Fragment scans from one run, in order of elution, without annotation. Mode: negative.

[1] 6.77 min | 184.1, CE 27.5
```text
166.0 [555]
165.0 [7217]
154.8 [1012]
154.1 [576]
152.9 [497]
141.0 [1654]
139.8 [720]
139.0 [10000]
124.9 [587]
113.0 [908]
109.2 [1388]
100.9 [1285]
93.2 [1503]
89.0 [4709]
```

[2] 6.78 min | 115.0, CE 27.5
```text
115.0 [10000]
96.9 [218]
73.0 [68]
```

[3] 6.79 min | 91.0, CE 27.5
```text
91.1 [10000]
89.0 [315]
71.0 [733]
59.0 [564]
```

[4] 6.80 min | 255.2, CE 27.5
```text
255.1 [3262]
247.1 [577]
246.3 [1267]
245.3 [1262]
237.7 [588]
236.9 [10000]
236.3 [2469]
226.1 [490]
211.2 [705]
210.6 [708]
197.8 [424]
```

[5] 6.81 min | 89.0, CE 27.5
```text
89.0 [10000]
88.2 [1187]
```

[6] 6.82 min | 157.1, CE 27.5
```text
157.1 [10000]
138.9 [367]
129.0 [101]
127.1 [88]
112.9 [541]
111.1 [97]
100.9 [171]
```

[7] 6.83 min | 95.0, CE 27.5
```text
94.9 [10000]
94.1 [1047]
```

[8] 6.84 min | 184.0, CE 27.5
```text
167.1 [1031]
166.0 [994]
165.1 [7319]
141.1 [899]
140.1 [1725]
138.9 [10000]
127.1 [1111]
123.0 [639]
110.9 [920]
109.0 [2413]
96.9 [840]
93.1 [670]
89.1 [8271]
57.0 [1039]
```

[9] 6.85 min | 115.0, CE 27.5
```text
115.1 [10000]
97.0 [71]
71.0 [338]
```

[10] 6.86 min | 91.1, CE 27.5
```text
90.9 [10000]
88.9 [544]
71.0 [696]
59.0 [624]
```

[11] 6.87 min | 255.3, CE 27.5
```text
255.1 [1807]
247.0 [445]
245.7 [1196]
237.9 [651]
236.9 [10000]
192.9 [579]
```

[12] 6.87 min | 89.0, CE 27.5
```text
88.9 [10000]
58.9 [59]
```

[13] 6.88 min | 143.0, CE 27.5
```text
143.1 [10000]
125.0 [665]
115.0 [94]
113.9 [119]
112.9 [117]
100.0 [108]
99.0 [234]
96.9 [125]
```

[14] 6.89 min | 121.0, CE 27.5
```text
120.9 [10000]
77.1 [349]
```

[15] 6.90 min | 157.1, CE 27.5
```text
157.1 [10000]
139.1 [297]
137.9 [61]
128.1 [59]
114.0 [72]
113.1 [605]
100.8 [103]
96.9 [155]
84.8 [175]
```

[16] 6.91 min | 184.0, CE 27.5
```text
165.9 [1604]
165.0 [6431]
156.3 [650]
153.2 [743]
150.8 [1472]
141.2 [1560]
140.1 [3413]
139.0 [10000]
135.1 [469]
124.7 [981]
121.4 [663]
109.0 [851]
101.0 [2343]
89.1 [7773]
```

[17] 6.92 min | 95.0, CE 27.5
```text
95.0 [10000]
93.9 [461]
```

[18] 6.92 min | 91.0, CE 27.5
```text
90.9 [10000]
89.1 [448]
70.9 [790]
59.0 [531]
```

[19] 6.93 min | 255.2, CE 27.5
```text
255.2 [2678]
247.0 [811]
246.1 [894]
238.0 [599]
236.9 [10000]
234.0 [1610]
218.0 [353]
210.9 [1183]
199.0 [471]
193.0 [740]
113.1 [308]
86.7 [489]
```

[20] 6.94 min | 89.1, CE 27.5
```text
88.9 [10000]
70.9 [157]
```

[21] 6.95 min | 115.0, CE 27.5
```text
115.0 [10000]
96.9 [348]
71.0 [132]
59.0 [127]
```

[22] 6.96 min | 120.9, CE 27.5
```text
120.9 [10000]
93.1 [65]
77.0 [388]
```

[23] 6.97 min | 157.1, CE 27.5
```text
157.1 [10000]
139.0 [837]
137.9 [200]
114.0 [179]
113.0 [681]
111.1 [129]
100.9 [124]
94.9 [186]
85.1 [140]
```

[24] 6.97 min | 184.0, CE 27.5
```text
165.0 [10000]
155.1 [1019]
154.0 [1544]
141.1 [1075]
140.1 [1462]
139.1 [7773]
125.1 [2273]
121.0 [1162]
109.1 [1237]
101.1 [1870]
93.1 [1476]
88.9 [9355]
69.0 [2163]
56.9 [1543]
```

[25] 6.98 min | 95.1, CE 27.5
```text
94.8 [10000]
```

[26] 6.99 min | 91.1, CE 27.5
```text
90.9 [10000]
88.8 [479]
70.9 [984]
61.0 [91]
58.9 [616]
```

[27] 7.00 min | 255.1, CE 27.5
```text
255.1 [3066]
246.1 [1348]
239.0 [995]
237.9 [972]
236.8 [10000]
235.9 [522]
233.3 [398]
211.0 [1337]
195.3 [664]
167.3 [682]
89.0 [313]
```

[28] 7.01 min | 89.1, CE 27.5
```text
88.9 [10000]
88.2 [1305]
```

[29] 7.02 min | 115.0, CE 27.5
```text
114.8 [10000]
97.0 [126]
71.0 [142]
```

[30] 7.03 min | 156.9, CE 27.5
```text
157.0 [10000]
139.9 [74]
139.1 [574]
138.0 [164]
127.0 [63]
125.1 [100]
113.0 [584]
111.1 [66]
94.9 [203]
92.1 [87]
```

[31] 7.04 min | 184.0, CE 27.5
```text
168.2 [822]
166.1 [3315]
165.0 [5269]
141.1 [2227]
139.9 [1893]
139.0 [10000]
125.1 [748]
112.8 [842]
109.0 [1736]
101.0 [1892]
93.0 [1006]
91.9 [1069]
89.0 [4211]
56.8 [824]
```

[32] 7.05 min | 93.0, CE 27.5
```text
93.0 [10000]
```

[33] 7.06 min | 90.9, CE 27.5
```text
91.0 [10000]
89.0 [353]
70.9 [775]
58.9 [469]
```

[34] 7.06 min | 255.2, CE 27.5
```text
255.1 [2255]
245.7 [1003]
238.0 [1165]
236.9 [10000]
235.9 [329]
223.1 [460]
210.8 [1185]
115.2 [307]
```

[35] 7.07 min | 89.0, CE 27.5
```text
89.0 [10000]
87.9 [535]
```

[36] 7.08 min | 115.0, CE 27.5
```text
114.9 [10000]
96.9 [115]
71.0 [134]
```

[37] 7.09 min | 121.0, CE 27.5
```text
120.9 [10000]
76.9 [330]
```

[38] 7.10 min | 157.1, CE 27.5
```text
157.0 [10000]
138.8 [282]
129.0 [89]
127.0 [58]
113.0 [740]
111.0 [67]
103.1 [81]
101.0 [148]
96.9 [66]
95.0 [122]
83.0 [73]
```

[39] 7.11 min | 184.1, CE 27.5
```text
166.8 [1236]
165.9 [2092]
165.0 [9844]
154.9 [1985]
141.1 [1392]
140.4 [931]
139.1 [10000]
111.0 [707]
109.0 [1251]
106.9 [1163]
97.1 [898]
89.0 [5146]
69.0 [817]
56.9 [1416]
```

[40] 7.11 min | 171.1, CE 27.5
```text
171.1 [10000]
153.0 [1738]
151.9 [496]
143.1 [223]
128.1 [117]
127.0 [2544]
126.0 [138]
125.0 [693]
113.0 [373]
108.9 [274]
101.2 [111]
98.9 [338]
95.0 [103]
83.0 [148]
```

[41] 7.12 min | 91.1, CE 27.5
```text
91.0 [10000]
88.9 [424]
70.9 [878]
59.0 [475]
```

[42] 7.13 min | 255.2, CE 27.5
```text
255.2 [3162]
247.0 [532]
245.9 [1018]
239.6 [1552]
238.3 [918]
237.5 [465]
236.8 [10000]
236.0 [1302]
234.2 [524]
210.9 [1077]
197.9 [385]
193.3 [383]
115.9 [308]
97.0 [839]
```

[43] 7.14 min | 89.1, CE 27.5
```text
88.9 [10000]
88.0 [850]
```

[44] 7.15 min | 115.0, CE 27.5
```text
115.0 [10000]
87.0 [60]
70.9 [187]
```

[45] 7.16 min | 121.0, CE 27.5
```text
121.0 [10000]
100.9 [66]
77.1 [203]
```

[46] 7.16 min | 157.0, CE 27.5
```text
157.0 [10000]
139.0 [817]
124.9 [165]
119.8 [108]
113.0 [818]
112.0 [160]
```

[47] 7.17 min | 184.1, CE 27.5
```text
167.0 [1277]
165.1 [7783]
155.1 [837]
147.0 [845]
141.0 [5410]
140.0 [1770]
139.1 [10000]
136.9 [862]
125.0 [1650]
123.1 [1026]
109.0 [2473]
101.1 [2605]
93.1 [865]
89.1 [7725]
```

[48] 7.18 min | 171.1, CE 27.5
```text
171.0 [10000]
153.0 [1768]
151.9 [538]
142.9 [223]
130.1 [144]
127.0 [2025]
126.3 [466]
125.0 [428]
113.0 [284]
109.1 [556]
100.8 [119]
97.2 [211]
82.9 [115]
58.0 [162]
```

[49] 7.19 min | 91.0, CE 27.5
```text
91.0 [10000]
88.9 [420]
71.0 [731]
59.0 [662]
```

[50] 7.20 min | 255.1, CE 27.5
```text
254.9 [2749]
247.3 [574]
246.0 [1221]
237.6 [622]
236.8 [10000]
235.2 [393]
210.7 [557]
141.0 [316]
```

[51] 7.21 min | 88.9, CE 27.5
```text
89.0 [10000]
```

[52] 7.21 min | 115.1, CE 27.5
```text
115.0 [10000]
96.9 [180]
87.0 [93]
71.0 [180]
59.0 [101]
```

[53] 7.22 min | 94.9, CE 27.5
```text
94.9 [10000]
93.9 [814]
```

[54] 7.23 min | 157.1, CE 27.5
```text
157.2 [10000]
139.1 [626]
129.2 [216]
127.0 [72]
115.1 [65]
113.1 [793]
111.0 [79]
100.9 [152]
99.1 [105]
```

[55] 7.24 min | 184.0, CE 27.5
```text
166.9 [1884]
165.0 [9658]
156.1 [1447]
155.1 [1525]
141.2 [3162]
139.9 [1248]
138.9 [10000]
125.1 [773]
121.0 [614]
112.9 [740]
97.1 [942]
93.0 [1345]
89.0 [3240]
69.0 [1213]
```

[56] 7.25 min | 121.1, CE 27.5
```text
121.0 [10000]
92.9 [83]
77.1 [270]
```

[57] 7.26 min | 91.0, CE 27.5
```text
90.9 [10000]
89.0 [323]
71.0 [1156]
59.0 [646]
```

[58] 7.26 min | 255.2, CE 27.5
```text
255.3 [1908]
246.0 [740]
245.2 [477]
241.1 [330]
238.2 [1038]
237.0 [10000]
236.0 [1444]
217.8 [694]
212.3 [372]
210.8 [1143]
210.2 [1392]
208.8 [385]
196.0 [346]
```

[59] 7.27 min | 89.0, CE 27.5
```text
89.0 [10000]
88.1 [513]
```

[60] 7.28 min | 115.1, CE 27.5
```text
114.8 [10000]
97.1 [93]
71.0 [114]
```

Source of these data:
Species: Rattus norvegicus
MS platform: Thermo Q Exactive Orbitrap
Run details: method: negative mode, reversed phase C18-PFP; material: brain tissue; chromatography: Reversed phase; ACE Excel 2 C18-PFP (100 x 2.1mm, 2um)
Data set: Cocaine administration and withdrawal
